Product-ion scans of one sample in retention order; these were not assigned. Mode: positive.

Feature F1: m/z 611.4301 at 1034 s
m/z 107.0497;14%, 145.0281;10%, 177.0540;100%, 177.1267;21%, 178.0569;11%, 178.1300;3%

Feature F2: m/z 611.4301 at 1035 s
m/z 107.0495;12%, 145.0281;9%, 177.0538;100%, 177.1260;21%, 178.0568;13%

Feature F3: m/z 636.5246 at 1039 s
m/z 109.1022;4%, 149.1319;3%, 177.0526;7%, 191.1785;10%, 197.0114;3%, 217.1937;3%, 219.2100;5%, 409.3810;17%, 410.3831;7%, 601.4853;100%, 602.4870;55%, 603.4861;19%, 604.4833;3%

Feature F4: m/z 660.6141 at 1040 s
m/z 121.0133;6%, 137.0081;7%, 149.1311;3%, 153.0032;8%, 155.0179;8%, 171.0130;28%, 172.0137;4%, 191.1769;6%, 205.1953;3%, 223.1661;4%, 391.3045;23%, 392.3055;8%, 407.3025;3%, 409.3828;6%, 423.3953;5%, 625.5777;6%, 643.5868;100%, 644.5886;52%, 645.5890;18%

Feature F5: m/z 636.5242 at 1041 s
m/z 191.1787;8%, 197.0105;3%, 228.9997;4%, 409.3802;9%, 410.3820;4%, 601.4859;100%, 602.4877;48%, 603.4865;21%, 604.4865;4%

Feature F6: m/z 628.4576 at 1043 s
m/z 107.0500;7%, 145.0283;7%, 177.0538;100%, 177.1261;14%, 178.0571;13%

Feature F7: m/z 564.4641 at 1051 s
m/z 93.0712;4%, 95.0852;6%, 109.1010;6%, 123.1169;4%, 137.1306;5%, 147.1161;3%, 149.1323;5%, 151.1472;3%, 163.1452;4%, 175.1474;5%, 177.1617;4%, 189.1613;5%, 191.1768;8%, 203.1764;4%, 209.0465;14%, 293.1400;10%, 295.1554;3%, 327.3346;4%, 397.3794;5%, 423.3625;5%, 425.3762;10%, 426.3779;4%, 461.3330;4%, 529.4230;7%, 530.4293;3%, 531.4221;3%, 547.4379;100%, 548.4401;50%, 549.4407;20%, 550.4373;4%

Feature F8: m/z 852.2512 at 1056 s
m/z 167.0546;6%, 223.0620;19%, 224.0638;5%, 225.0579;4%, 239.0937;5%, 281.0494;4%, 297.0806;18%, 298.0819;6%, 299.0607;20%, 300.0623;6%, 301.0590;3%, 355.0685;58%, 356.0693;22%, 357.0661;14%, 358.0661;3%, 359.0264;6%, 371.1001;100%, 372.1004;44%, 373.0971;28%, 374.0970;7%, 429.0867;20%, 430.0895;10%, 431.0855;5%, 445.1182;46%, 446.1190;25%, 447.1178;14%, 448.1172;5%, 503.1075;9%, 504.1100;5%, 505.1059;4%, 519.1380;6%, 520.1395;4%, 577.1238;4%, 850.2499;8%, 852.2492;6%

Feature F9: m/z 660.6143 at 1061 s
m/z 121.0144;6%, 137.0071;6%, 153.0025;8%, 155.0172;8%, 171.0134;28%, 177.0513;5%, 191.1770;3%, 223.1662;8%, 391.3044;21%, 392.3071;6%, 423.3957;10%, 625.5753;5%, 643.5867;100%, 644.5897;56%, 645.5883;18%

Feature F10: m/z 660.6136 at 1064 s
m/z 121.0132;6%, 137.0082;6%, 153.0030;8%, 155.0189;7%, 163.1476;3%, 171.0138;31%, 205.1941;3%, 223.1686;6%, 391.3042;22%, 392.3088;8%, 407.2980;3%, 409.3823;3%, 423.3979;10%, 625.5782;4%, 626.5797;4%, 642.6072;4%, 643.5860;100%, 644.5886;59%, 645.5888;18%

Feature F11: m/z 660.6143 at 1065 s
m/z 109.1000;3%, 121.0138;6%, 137.0074;6%, 153.0023;6%, 155.0161;8%, 163.1453;3%, 171.0135;25%, 172.0112;3%, 173.0954;5%, 177.0548;4%, 223.1668;7%, 391.3034;29%, 392.3096;7%, 407.2978;4%, 409.3844;4%, 423.3973;8%, 625.5722;4%, 643.5864;100%, 643.6822;3%, 644.5869;51%, 645.5879;17%

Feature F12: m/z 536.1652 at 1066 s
m/z 147.0646;4%, 149.0441;14%, 167.0547;22%, 223.0617;8%, 239.0934;11%, 281.0502;21%, 282.0495;7%, 297.0817;5%, 299.0609;100%, 300.0608;31%, 301.0591;14%, 359.0273;12%, 415.0355;26%, 416.0346;10%, 417.0331;6%, 503.1064;47%, 504.1073;21%, 505.1049;16%, 506.1059;4%, 519.1384;28%, 520.1391;17%, 521.1370;9%, 536.1650;30%

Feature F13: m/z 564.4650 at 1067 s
m/z 95.0859;3%, 109.1001;4%, 123.1156;3%, 135.1145;5%, 147.1162;3%, 149.1335;4%, 167.1056;4%, 175.1472;5%, 177.1611;8%, 191.1778;8%, 193.0514;3%, 203.1780;5%, 209.0477;17%, 217.1931;3%, 281.2918;11%, 282.2773;14%, 293.1396;9%, 295.1494;4%, 299.3044;20%, 309.3240;11%, 310.3085;14%, 327.3365;17%, 328.3349;3%, 395.3655;24%, 396.3699;8%, 397.3802;13%, 398.3889;5%, 425.3817;3%, 461.3297;3%, 529.4296;6%, 547.4371;100%, 548.4398;44%, 549.4374;16%

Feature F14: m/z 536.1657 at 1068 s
m/z 147.0647;4%, 149.0447;13%, 167.0539;18%, 223.0631;8%, 239.0934;8%, 281.0504;20%, 282.0494;5%, 297.0832;6%, 299.0603;100%, 300.0609;29%, 301.0590;14%, 359.0268;8%, 360.0263;4%, 415.0360;24%, 416.0377;7%, 417.0326;4%, 503.1064;50%, 504.1065;25%, 505.1046;16%, 506.1042;3%, 519.1374;28%, 520.1382;15%, 521.1346;11%, 536.1650;33%

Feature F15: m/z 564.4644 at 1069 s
m/z 95.0860;4%, 109.1009;4%, 121.0630;3%, 121.1005;5%, 123.1199;5%, 149.0930;6%, 149.1343;6%, 151.1046;4%, 175.1479;9%, 177.1630;11%, 189.1621;4%, 191.1792;13%, 203.1775;6%, 209.0512;10%, 219.2096;3%, 277.1431;4%, 281.2949;12%, 282.2769;21%, 293.1383;7%, 295.1394;5%, 295.1644;4%, 299.3033;28%, 309.3265;13%, 310.3117;13%, 311.3086;5%, 327.3337;26%, 328.3417;6%, 397.3809;13%, 398.3842;8%, 425.3698;3%, 529.4289;8%, 531.4192;3%, 547.4385;100%, 548.4380;55%, 549.4401;16%

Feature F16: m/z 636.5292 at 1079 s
m/z 109.1018;4%, 149.1328;4%, 191.1778;11%, 197.0102;3%, 203.1786;4%, 205.1939;7%, 217.1934;4%, 228.9999;3%, 409.3812;29%, 410.3873;7%, 601.4855;100%, 602.4873;50%, 603.4863;20%, 604.4893;3%

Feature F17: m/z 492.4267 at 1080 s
m/z 121.1016;4%, 171.0122;3%, 457.3890;5%, 458.3855;3%, 475.2931;3%, 475.3990;100%, 476.4011;37%, 477.4001;14%

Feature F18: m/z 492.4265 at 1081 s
m/z 171.0138;4%, 457.3901;6%, 458.3901;3%, 474.4220;3%, 475.3989;100%, 476.4001;36%, 477.3993;12%

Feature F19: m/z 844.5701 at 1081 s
m/z 97.0650;9%, 109.0652;3%, 121.1026;3%, 161.0974;3%, 183.1145;4%, 237.1254;9%, 239.1032;3%, 267.1725;12%, 277.1574;27%, 278.1604;7%, 279.1726;73%, 280.1765;17%, 295.1666;93%, 296.1706;15%, 297.1498;5%, 297.1741;4%, 313.1781;98%, 314.1814;19%, 337.1778;19%, 338.1822;3%, 355.1890;100%, 356.1914;23%, 357.1911;3%, 409.2357;17%, 410.2416;3%, 539.3841;3%, 547.3048;3%, 557.3968;11%, 558.4015;3%, 635.4275;14%, 636.4304;6%, 731.4831;3%

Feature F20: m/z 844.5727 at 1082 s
m/z 97.0661;8%, 109.0638;3%, 237.1251;6%, 249.1653;3%, 253.1608;3%, 267.1724;9%, 268.1777;3%, 277.1566;23%, 278.1587;4%, 279.1716;63%, 280.1740;12%, 295.1675;79%, 296.1706;16%, 297.1500;5%, 313.1784;77%, 314.1816;19%, 337.1761;15%, 355.1882;100%, 356.1909;19%, 409.2365;14%, 410.2415;3%, 557.3985;6%, 558.4066;5%, 635.4302;14%, 636.4359;5%, 731.4841;5%

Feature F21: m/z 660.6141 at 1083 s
m/z 81.0724;3%, 83.0235;4%, 109.1028;3%, 121.0162;3%, 121.1034;3%, 123.1153;3%, 137.0076;11%, 153.0036;7%, 155.0199;5%, 171.0118;35%, 191.1753;6%, 193.1234;4%, 203.1740;3%, 205.1984;4%, 217.1930;4%, 391.3076;20%, 407.2958;4%, 409.3814;10%, 601.4869;6%, 643.5878;100%, 644.5868;59%, 645.5828;14%

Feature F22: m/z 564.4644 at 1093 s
m/z 109.1018;3%, 173.1321;3%, 175.1475;3%, 177.1626;5%, 191.1763;4%, 209.0473;12%, 281.2890;4%, 282.2798;4%, 293.1391;12%, 294.1434;3%, 295.1537;3%, 299.3070;6%, 309.3202;3%, 327.3345;8%, 397.3822;11%, 409.3497;5%, 529.4291;7%, 533.4373;7%, 534.4330;4%, 547.4383;100%, 548.4420;47%, 549.4387;20%, 550.4410;3%

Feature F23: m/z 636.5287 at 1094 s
m/z 95.0870;3%, 109.1024;4%, 123.1165;4%, 135.1161;3%, 149.1323;5%, 163.1488;3%, 177.1634;3%, 191.1774;13%, 203.1791;7%, 205.1924;7%, 217.1936;6%, 409.3809;34%, 410.3840;10%, 601.4847;100%, 602.4871;54%, 603.4888;18%, 604.4869;4%

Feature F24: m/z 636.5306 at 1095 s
m/z 81.0726;3%, 95.0883;8%, 109.1013;9%, 123.1167;5%, 135.1147;7%, 137.1339;5%, 149.1313;12%, 163.1468;4%, 167.1062;4%, 177.1627;5%, 189.1631;6%, 191.1781;23%, 197.0106;4%, 203.1782;14%, 205.1932;14%, 213.0066;4%, 217.1933;9%, 219.2093;5%, 245.2228;3%, 271.2407;4%, 299.2718;3%, 409.3805;58%, 410.3840;17%, 601.4847;100%, 602.4866;51%, 603.4849;21%, 604.4931;3%

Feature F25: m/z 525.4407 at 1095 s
m/z 83.0476;32%, 93.0730;28%, 95.0849;51%, 97.1045;31%, 107.0847;27%, 111.1193;28%, 123.1185;58%, 135.1187;50%, 137.1324;47%, 147.0899;32%, 147.1148;52%, 149.0951;60%, 149.1316;65%, 150.0972;27%, 161.1308;32%, 175.1292;25%, 177.1646;25%, 183.0991;23%, 189.1571;34%, 191.1779;43%, 201.1225;25%, 205.1920;52%, 215.1765;25%, 217.1921;41%, 239.1772;36%, 259.2482;36%, 297.2530;33%, 301.2461;47%, 311.2643;31%, 395.3244;100%, 407.3618;41%, 411.3632;26%, 508.4970;35%, 511.4241;27%, 523.5298;34%, 523.5955;31%

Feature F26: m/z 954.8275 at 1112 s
m/z 78.0576;3%, 109.1020;4%, 137.1322;5%, 191.1786;18%, 205.1937;4%, 219.2098;18%, 259.2411;4%, 409.3828;100%, 410.3864;34%, 411.3887;4%, 469.4036;38%, 470.4073;13%, 486.4299;16%, 487.4333;6%

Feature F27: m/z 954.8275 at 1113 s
m/z 95.0865;3%, 109.1021;3%, 137.1323;4%, 163.1484;3%, 191.1792;17%, 205.1947;4%, 219.2103;18%, 259.2413;4%, 409.3829;100%, 410.3861;33%, 411.3881;4%, 469.4041;37%, 470.4074;13%, 486.4305;17%, 487.4323;6%

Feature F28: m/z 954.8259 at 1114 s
m/z 109.1012;3%, 137.1328;3%, 191.1784;16%, 205.1938;4%, 219.2098;16%, 259.2403;3%, 409.3831;100%, 410.3861;33%, 411.3889;4%, 469.4041;39%, 470.4072;13%, 486.4302;18%, 487.4340;5%

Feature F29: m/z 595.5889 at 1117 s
m/z 83.0922;14%, 95.0861;57%, 109.1006;48%, 119.0862;12%, 123.1160;23%, 125.1007;18%, 137.1292;29%, 147.1157;12%, 149.1308;32%, 161.1329;22%, 169.1248;14%, 175.1467;47%, 177.1610;42%, 191.1807;68%, 192.1866;23%, 203.1420;20%, 203.1763;26%, 205.1950;25%, 217.1937;23%, 233.2282;13%, 259.2385;14%, 281.2918;12%, 284.2874;12%, 285.2598;17%, 299.3104;31%, 309.3211;46%, 310.3076;71%, 327.3373;58%, 409.3825;100%, 410.3834;22%, 425.3755;27%, 426.3788;20%, 427.3922;29%, 537.5317;41%, 538.5370;13%, 593.5886;39%

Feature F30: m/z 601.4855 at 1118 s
m/z 109.1014;5%, 111.0811;2%, 147.1146;4%, 161.1344;3%, 163.1457;3%, 175.1353;3%, 178.9971;5%, 180.9785;2%, 191.1801;7%, 194.9964;7%, 196.9720;3%, 197.0138;8%, 198.9926;3%, 203.1778;6%, 210.9926;3%, 213.0061;10%, 214.0063;3%, 214.9869;6%, 217.1917;2%, 219.1336;2%, 221.1403;2%, 229.0005;14%, 229.9953;4%, 247.0118;9%, 247.2467;3%, 248.0114;5%, 267.0859;5%, 281.1032;17%, 282.1041;3%, 283.0851;7%, 297.1021;3%, 409.3791;6%, 410.3801;4%, 599.4720;3%, 599.4896;3%, 601.4843;100%

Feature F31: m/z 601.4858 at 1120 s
m/z 93.0726;2%, 109.1020;4%, 117.0707;2%, 119.0857;2%, 123.1207;4%, 137.1316;3%, 149.1314;3%, 161.1312;2%, 163.1508;4%, 175.1093;3%, 177.1616;2%, 179.0049;5%, 189.1651;4%, 191.1768;6%, 194.9946;5%, 197.0125;7%, 198.9895;3%, 203.1809;7%, 205.2000;2%, 210.9903;3%, 213.0069;5%, 214.0056;2%, 214.9826;3%, 217.1943;3%, 228.9982;11%, 229.9982;2%, 230.9836;2%, 232.9966;2%, 247.0110;6%, 259.2406;2%, 267.0854;3%, 281.1024;7%, 283.0781;3%, 409.3802;11%, 410.3899;3%, 601.4853;100%

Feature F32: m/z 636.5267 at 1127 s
m/z 191.1789;5%, 197.0106;3%, 213.0042;4%, 409.3810;16%, 410.3878;4%, 601.4852;100%, 602.4880;55%, 603.4869;22%

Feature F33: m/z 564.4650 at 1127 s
m/z 191.1767;3%, 209.0482;9%, 211.0543;4%, 281.2998;3%, 282.2776;5%, 293.1385;9%, 295.1556;5%, 299.3017;4%, 309.3270;4%, 327.3323;5%, 461.3265;3%, 529.4249;6%, 531.4254;3%, 547.4386;100%, 548.4409;53%, 549.4381;18%, 550.4378;3%

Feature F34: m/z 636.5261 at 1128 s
m/z 191.1778;3%, 197.0110;4%, 247.0123;3%, 281.1042;3%, 409.3811;11%, 601.4854;100%, 602.4881;56%, 603.4852;22%, 604.4851;5%

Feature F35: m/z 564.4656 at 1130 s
m/z 165.1259;11%, 183.1389;6%, 209.0466;11%, 281.2941;4%, 293.1394;9%, 299.3072;5%, 309.3209;3%, 327.3390;5%, 461.3310;4%, 529.4268;8%, 530.4324;5%, 547.4394;100%, 548.4426;49%, 549.4416;18%, 550.4404;3%

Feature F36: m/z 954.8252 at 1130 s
m/z 95.0874;3%, 109.1014;5%, 123.1168;3%, 149.1322;6%, 163.1470;5%, 189.1622;3%, 191.1789;26%, 192.1824;3%, 203.1786;5%, 205.1936;7%, 217.1939;10%, 219.2092;18%, 409.3824;100%, 410.3857;33%, 411.3902;4%, 469.4037;45%, 470.4067;16%, 486.4290;9%

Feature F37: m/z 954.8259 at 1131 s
m/z 95.0869;3%, 109.1016;6%, 123.1171;4%, 135.1170;4%, 149.1323;9%, 163.1470;7%, 189.1624;6%, 191.1789;36%, 192.1824;6%, 203.1787;6%, 205.1943;12%, 217.1940;16%, 219.2098;23%, 220.2127;3%, 409.3824;100%, 410.3859;35%, 411.3894;4%, 469.4038;64%, 470.4066;23%, 486.4285;6%

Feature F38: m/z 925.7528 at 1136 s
m/z 261.2209;4%, 433.2995;3%, 744.6857;25%, 745.6864;11%, 762.6950;100%, 763.7001;58%, 764.6990;16%, 923.0039;5%, 925.7522;6%

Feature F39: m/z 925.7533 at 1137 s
m/z 261.2215;4%, 278.2474;4%, 433.2983;3%, 744.6839;19%, 745.6897;10%, 762.6955;100%, 763.6993;59%, 764.7023;12%, 923.0090;6%, 925.7549;5%

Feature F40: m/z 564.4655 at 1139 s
m/z 209.0454;8%, 211.0551;4%, 293.1418;11%, 299.3025;5%, 309.3275;4%, 327.3346;4%, 529.4298;8%, 530.4260;4%, 547.4384;100%, 548.4398;41%, 549.4387;14%

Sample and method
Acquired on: Maxis II q-TOF
Preparation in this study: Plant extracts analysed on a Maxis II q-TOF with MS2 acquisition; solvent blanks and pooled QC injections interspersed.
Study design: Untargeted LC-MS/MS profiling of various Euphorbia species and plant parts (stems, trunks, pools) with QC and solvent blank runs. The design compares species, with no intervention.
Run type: pooled QC
Title: Various plant parts
Repository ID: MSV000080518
